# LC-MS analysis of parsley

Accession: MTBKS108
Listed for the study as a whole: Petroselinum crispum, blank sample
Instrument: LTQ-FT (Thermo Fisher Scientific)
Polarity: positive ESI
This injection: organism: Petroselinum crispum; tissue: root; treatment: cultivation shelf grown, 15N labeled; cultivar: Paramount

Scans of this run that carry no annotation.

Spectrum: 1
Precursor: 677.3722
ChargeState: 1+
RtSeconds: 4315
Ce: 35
mz_values: [668.2288, 660.7377, 659.6964, 658.8993, 654.3328, 645.4565, 644.3480, 641.4146, 639.3449, 633.3533, 632.2453, 619.2685, 599.3739, 584.7185, 582.9664, 579.3030, 561.1873, 556.2814, 543.9979, 537.4241, 535.7764, 527.3701, 515.5874, 490.9214, 485.3992, 481.1862, 457.4698, 455.1620, 433.1165, 424.3900, 419.3979, 417.2224, 413.3923, 397.2026, 356.7742, 270.9232]
intensity_values: [63, 58, 134, 999, 69, 83, 247, 97, 71, 53, 60, 59, 65, 55, 116, 53, 71, 86, 60, 126, 71, 75, 71, 79, 113, 109, 76, 93, 104, 67, 83, 94, 71, 75, 74, 98]

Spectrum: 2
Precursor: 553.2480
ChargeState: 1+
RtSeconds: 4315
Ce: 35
mz_values: [535.4169, 477.3640, 423.2894, 405.3199, 319.2330, 311.2498, 181.0136]
intensity_values: [28, 84, 63, 999, 10, 12, 18]

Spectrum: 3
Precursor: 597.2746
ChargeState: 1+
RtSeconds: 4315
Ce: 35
mz_values: [579.5336, 521.3184, 461.4106, 423.2498, 405.3220, 404.2613, 181.0669]
intensity_values: [16, 26, 27, 32, 999, 96, 23]

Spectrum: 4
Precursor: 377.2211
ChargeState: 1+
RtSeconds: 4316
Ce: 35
mz_values: [359.3613, 358.4329, 333.2131, 331.1809, 146.9489, 146.1073, 135.0766, 128.9847, 119.0413]
intensity_values: [102, 22, 17, 24, 999, 138, 51, 32, 49]

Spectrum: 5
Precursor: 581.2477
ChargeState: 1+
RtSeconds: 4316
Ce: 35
mz_values: [563.3821, 562.7424, 545.3428, 535.4478, 521.4496, 517.4081, 451.4231, 433.3928, 429.3163, 415.3112, 413.1788, 411.1599, 406.3270, 405.2651, 395.1908, 393.2547, 388.4169, 387.1967, 385.2180, 383.2591, 375.2075, 371.1884, 369.2607, 367.1783, 365.1727, 357.2348, 349.2849, 347.1992, 341.1665, 323.1332, 301.1418, 299.2737, 283.0873, 281.0818, 257.2158, 235.1422]
intensity_values: [999, 144, 170, 237, 198, 81, 327, 868, 181, 62, 165, 214, 181, 97, 84, 103, 75, 392, 61, 61, 44, 43, 213, 121, 99, 85, 54, 40, 90, 75, 270, 51, 48, 189, 56, 50]

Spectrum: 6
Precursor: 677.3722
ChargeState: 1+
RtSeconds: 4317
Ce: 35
mz_values: [662.4653, 659.5189, 658.7422, 646.1114, 641.0085, 639.3167, 633.5672, 630.9288, 615.7031, 613.3848, 603.5441, 579.4249, 574.0676, 567.2396, 559.6131, 555.7222, 546.6216, 523.1016, 521.4753, 515.4171, 514.2849, 505.2458, 501.4807, 499.2803, 487.4476, 469.7367, 449.3880, 433.3174, 432.3403, 429.4636, 403.3143, 385.4203, 381.3926, 362.4243, 293.1515, 209.1515]
intensity_values: [156, 999, 668, 282, 73, 82, 171, 208, 97, 70, 107, 88, 67, 81, 69, 208, 157, 73, 112, 99, 168, 260, 82, 86, 67, 78, 203, 166, 67, 72, 137, 85, 80, 75, 86, 75]

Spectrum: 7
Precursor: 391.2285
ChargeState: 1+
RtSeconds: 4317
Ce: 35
mz_values: [373.2356, 363.3467, 355.2855, 345.3159, 327.3032, 325.1950, 279.1306, 261.3004, 243.2818, 227.1618, 217.1089, 215.2402, 197.0870, 185.0574, 177.1074, 161.0381, 160.1816, 149.0324, 143.0370, 131.0239, 114.9641]
intensity_values: [320, 42, 19, 29, 13, 44, 11, 67, 22, 26, 12, 43, 113, 113, 15, 999, 38, 28, 119, 65, 60]

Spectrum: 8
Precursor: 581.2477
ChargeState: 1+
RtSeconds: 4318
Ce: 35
mz_values: [564.4439, 563.3788, 545.3046, 536.4046, 535.4095, 521.2835, 517.3312, 452.3376, 451.3276, 434.2892, 433.2851, 429.2320, 415.2921, 413.2097, 411.2255, 407.3524, 406.3236, 405.3036, 395.2422, 393.1764, 389.3690, 388.3502, 387.2407, 385.2372, 383.1019, 375.2817, 371.0956, 369.1870, 367.1639, 365.1443, 357.1781, 341.1819, 323.1099, 301.2330, 299.1794, 281.1248]
intensity_values: [259, 999, 124, 73, 202, 161, 92, 49, 244, 192, 717, 188, 59, 188, 219, 57, 141, 75, 98, 101, 54, 111, 294, 56, 45, 44, 46, 158, 103, 83, 51, 58, 45, 219, 50, 147]

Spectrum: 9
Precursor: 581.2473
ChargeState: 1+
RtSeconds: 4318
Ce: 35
mz_values: [563.2562, 545.3768, 535.3721, 521.2902, 517.3157, 475.4072, 451.3445, 437.2635, 433.2806, 429.2830, 415.3920, 413.2690, 411.3809, 406.4058, 405.2834, 395.1577, 393.1980, 387.3005, 386.6982, 385.2295, 383.2509, 375.1340, 371.3375, 369.1677, 367.3019, 365.2095, 357.2552, 349.0987, 341.1017, 325.2356, 322.9726, 301.2170, 299.1371, 281.0731, 257.1739, 235.0747]
intensity_values: [999, 96, 182, 178, 76, 40, 279, 43, 763, 157, 65, 154, 184, 128, 98, 85, 113, 247, 98, 64, 41, 57, 39, 206, 123, 102, 76, 51, 77, 43, 54, 209, 59, 178, 43, 41]

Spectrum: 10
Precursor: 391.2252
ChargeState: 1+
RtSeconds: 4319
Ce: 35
mz_values: [373.2643, 363.3636, 355.3585, 345.3724, 325.2841, 261.2747, 243.2247, 227.1506, 217.2448, 215.0645, 197.1177, 184.9845, 177.0347, 161.0185, 159.9268, 148.9804, 143.0347, 133.0328, 131.0434, 115.0593]
intensity_values: [251, 32, 13, 31, 28, 45, 11, 32, 11, 33, 76, 84, 10, 999, 29, 14, 99, 10, 48, 52]

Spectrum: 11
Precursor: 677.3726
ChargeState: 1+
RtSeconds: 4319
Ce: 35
mz_values: [668.1229, 659.5876, 658.6890, 651.3808, 647.4567, 646.1855, 641.4788, 637.1448, 633.3652, 630.3391, 624.2881, 619.7195, 617.2999, 611.1447, 594.6518, 591.4095, 589.1467, 587.6492, 571.6365, 567.5397, 562.6881, 551.1913, 539.2108, 530.4826, 515.2655, 514.3364, 513.3818, 450.3561, 433.3318, 431.0153, 425.1107, 417.4261, 370.0779, 365.2889, 295.1232, 229.1894]
intensity_values: [183, 824, 999, 175, 154, 102, 188, 113, 334, 296, 152, 115, 198, 120, 278, 90, 265, 190, 197, 115, 91, 136, 147, 175, 362, 158, 135, 96, 211, 145, 89, 129, 97, 143, 207, 89]

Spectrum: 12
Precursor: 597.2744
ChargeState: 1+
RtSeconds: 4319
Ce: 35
mz_values: [579.4660, 578.2568, 565.4221, 521.3735, 461.4022, 423.2233, 406.3619, 405.3377, 404.4494, 355.3521, 319.1490, 243.1399, 180.8094]
intensity_values: [27, 10, 19, 27, 49, 37, 10, 999, 109, 11, 17, 13, 19]

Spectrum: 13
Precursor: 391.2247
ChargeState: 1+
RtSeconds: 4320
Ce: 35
mz_values: [373.2128, 363.3329, 355.3299, 345.2778, 325.3009, 261.3071, 243.2315, 227.1126, 217.2069, 215.1654, 197.0546, 185.0175, 160.9802, 149.0660, 143.0647, 130.9720, 115.0418]
intensity_values: [251, 33, 16, 15, 24, 44, 14, 25, 10, 27, 80, 85, 999, 11, 104, 33, 54]

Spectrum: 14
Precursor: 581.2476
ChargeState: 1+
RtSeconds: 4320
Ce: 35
mz_values: [563.3099, 545.3962, 535.2730, 521.4880, 517.4202, 499.4213, 493.3347, 451.4247, 433.2712, 429.2087, 415.2911, 413.3199, 411.1730, 406.3948, 405.3483, 395.1896, 393.2679, 389.4616, 388.3306, 387.1707, 385.2299, 383.2750, 375.1425, 369.2095, 367.2506, 365.1552, 357.1636, 349.2619, 347.3074, 341.2160, 323.1506, 301.1476, 283.2119, 281.2371, 257.1797, 235.1128]
intensity_values: [999, 107, 196, 134, 60, 36, 41, 217, 724, 105, 50, 142, 153, 127, 65, 60, 64, 35, 45, 315, 56, 39, 47, 160, 99, 80, 68, 51, 33, 60, 45, 200, 44, 128, 42, 62]

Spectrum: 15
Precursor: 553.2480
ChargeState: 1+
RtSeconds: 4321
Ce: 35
mz_values: [535.4258, 477.2970, 423.1465, 406.2182, 405.2616, 311.2103, 180.9479]
intensity_values: [21, 64, 71, 11, 999, 10, 22]

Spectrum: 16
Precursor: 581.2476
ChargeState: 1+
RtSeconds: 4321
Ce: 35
mz_values: [564.4604, 563.3083, 545.3360, 536.4026, 535.3517, 521.2455, 517.3034, 452.4716, 451.3593, 434.2784, 433.3357, 429.2537, 415.2463, 413.2637, 412.4088, 411.2883, 407.3268, 406.3442, 405.3887, 395.3356, 393.2592, 388.3651, 387.2167, 385.3600, 370.2614, 369.2030, 367.2495, 365.2169, 357.1774, 349.0942, 341.2593, 323.1376, 301.1320, 299.2332, 283.1421, 281.1847]
intensity_values: [280, 999, 114, 99, 185, 185, 68, 54, 292, 203, 791, 175, 62, 239, 65, 212, 75, 153, 65, 90, 105, 94, 395, 55, 57, 180, 90, 69, 73, 80, 57, 52, 212, 56, 64, 167]

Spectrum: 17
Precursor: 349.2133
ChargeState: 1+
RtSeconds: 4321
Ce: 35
mz_values: [331.2620, 321.0721, 305.3271, 303.2982, 118.9668, 118.0336]
intensity_values: [101, 10, 12, 15, 999, 26]

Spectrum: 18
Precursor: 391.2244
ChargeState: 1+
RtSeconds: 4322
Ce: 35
mz_values: [373.2150, 363.3470, 345.4008, 325.1870, 261.2358, 243.2151, 227.1413, 215.1441, 197.1490, 185.0893, 160.9699, 148.9741, 143.0416, 131.0979, 114.9753]
intensity_values: [213, 28, 15, 31, 40, 11, 20, 19, 66, 84, 999, 13, 96, 29, 63]

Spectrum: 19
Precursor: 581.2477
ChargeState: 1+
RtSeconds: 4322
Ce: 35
mz_values: [563.3463, 562.5807, 545.3791, 535.3740, 521.4072, 517.3490, 469.3292, 451.2885, 437.1970, 433.3340, 429.3356, 415.3200, 413.2444, 411.2185, 406.3210, 405.3087, 395.1874, 393.2949, 388.3196, 387.2541, 385.2806, 383.2611, 371.2773, 369.1555, 367.1807, 365.2166, 357.1979, 349.2431, 341.2723, 323.2141, 301.1149, 299.2072, 283.0399, 281.1585, 257.1877, 235.1452]
intensity_values: [999, 90, 100, 198, 196, 93, 41, 244, 48, 680, 149, 77, 163, 153, 146, 70, 54, 93, 46, 263, 48, 42, 36, 187, 92, 74, 81, 47, 72, 57, 248, 54, 42, 131, 45, 49]

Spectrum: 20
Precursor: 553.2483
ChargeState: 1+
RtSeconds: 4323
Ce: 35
mz_values: [535.3621, 477.3664, 476.7520, 423.3687, 422.6639, 406.1112, 405.2645, 181.0739]
intensity_values: [23, 70, 10, 67, 27, 13, 999, 13]

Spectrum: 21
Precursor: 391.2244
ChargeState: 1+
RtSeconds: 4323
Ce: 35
mz_values: [374.2491, 373.2480, 363.3391, 355.2923, 345.3075, 325.2870, 261.2528, 227.1388, 215.0166, 197.0602, 185.1042, 162.1030, 160.9902, 142.9858, 130.9726, 115.0484]
intensity_values: [39, 198, 30, 14, 19, 20, 50, 19, 19, 55, 80, 50, 999, 108, 31, 55]

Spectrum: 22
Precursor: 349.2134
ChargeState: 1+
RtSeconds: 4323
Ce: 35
mz_values: [340.0911, 331.1008, 321.2148, 313.2913, 305.2554, 304.3234, 303.3162, 118.9377, 117.9941]
intensity_values: [12, 117, 15, 21, 13, 10, 18, 999, 21]

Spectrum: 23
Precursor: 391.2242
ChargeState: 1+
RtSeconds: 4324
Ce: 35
mz_values: [373.2905, 363.4122, 355.3274, 345.3238, 327.2104, 325.3351, 261.2703, 227.0604, 215.0649, 196.9824, 185.0363, 160.9837, 149.1241, 143.1037, 131.0610, 114.9244]
intensity_values: [158, 29, 12, 11, 12, 18, 35, 18, 13, 66, 77, 999, 16, 90, 26, 52]

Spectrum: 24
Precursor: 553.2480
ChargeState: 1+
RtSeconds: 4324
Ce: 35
mz_values: [535.4066, 477.3145, 423.3548, 422.6974, 405.2440, 311.0373, 243.1235, 181.1149]
intensity_values: [23, 75, 54, 29, 999, 12, 11, 14]

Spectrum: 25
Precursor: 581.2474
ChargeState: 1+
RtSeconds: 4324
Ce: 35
mz_values: [563.3835, 562.6835, 545.3378, 535.4081, 521.2975, 517.4355, 451.2663, 450.6531, 437.3085, 433.3957, 429.3654, 415.2948, 413.2211, 411.3245, 406.3398, 405.3199, 395.2245, 393.2476, 388.3370, 387.2489, 383.3576, 375.2870, 369.2581, 367.2955, 365.1856, 357.1827, 349.1730, 347.1548, 341.3384, 325.2066, 323.2330, 301.0726, 299.2234, 281.1387, 257.1430, 235.1173]
intensity_values: [999, 149, 136, 220, 168, 74, 233, 44, 64, 848, 166, 71, 162, 189, 108, 58, 105, 103, 57, 344, 74, 48, 156, 114, 86, 77, 74, 41, 81, 50, 51, 257, 48, 161, 52, 59]

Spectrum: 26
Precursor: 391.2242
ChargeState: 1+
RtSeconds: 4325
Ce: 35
mz_values: [374.3493, 373.2948, 363.3802, 355.2966, 345.2495, 325.2173, 261.2272, 227.0725, 215.0800, 197.1069, 185.1294, 162.0329, 160.9978, 143.0324, 131.0019, 115.0319]
intensity_values: [48, 148, 20, 11, 15, 16, 47, 15, 18, 48, 84, 81, 999, 114, 32, 61]

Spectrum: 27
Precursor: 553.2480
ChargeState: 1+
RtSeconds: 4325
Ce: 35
mz_values: [536.4009, 535.2960, 478.2946, 477.3160, 424.1993, 423.1678, 406.3103, 405.3309, 311.2047, 181.0180]
intensity_values: [17, 25, 38, 77, 30, 104, 367, 999, 14, 19]

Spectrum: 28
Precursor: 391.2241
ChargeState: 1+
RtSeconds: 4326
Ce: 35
mz_values: [373.3213, 363.3766, 355.3091, 345.4198, 325.2386, 261.2975, 227.1545, 215.1257, 197.0014, 185.1297, 160.9775, 149.0864, 142.9802, 131.0405, 115.0418]
intensity_values: [161, 23, 12, 13, 14, 27, 17, 16, 44, 75, 999, 10, 111, 26, 51]

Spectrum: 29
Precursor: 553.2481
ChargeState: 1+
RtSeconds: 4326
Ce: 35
mz_values: [535.4516, 477.2967, 423.1073, 405.3375, 319.3267, 311.1525, 181.0443]
intensity_values: [27, 78, 98, 999, 13, 11, 20]

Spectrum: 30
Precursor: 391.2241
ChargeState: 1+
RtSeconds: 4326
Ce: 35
mz_values: [374.2945, 373.2802, 363.3029, 345.3417, 325.2467, 261.2254, 227.1866, 215.2047, 198.0636, 197.1269, 186.1374, 185.0548, 162.0363, 161.0193, 144.0319, 143.0365, 131.0468, 115.0591]
intensity_values: [80, 147, 22, 15, 15, 37, 12, 12, 12, 49, 15, 83, 147, 999, 15, 107, 27, 48]
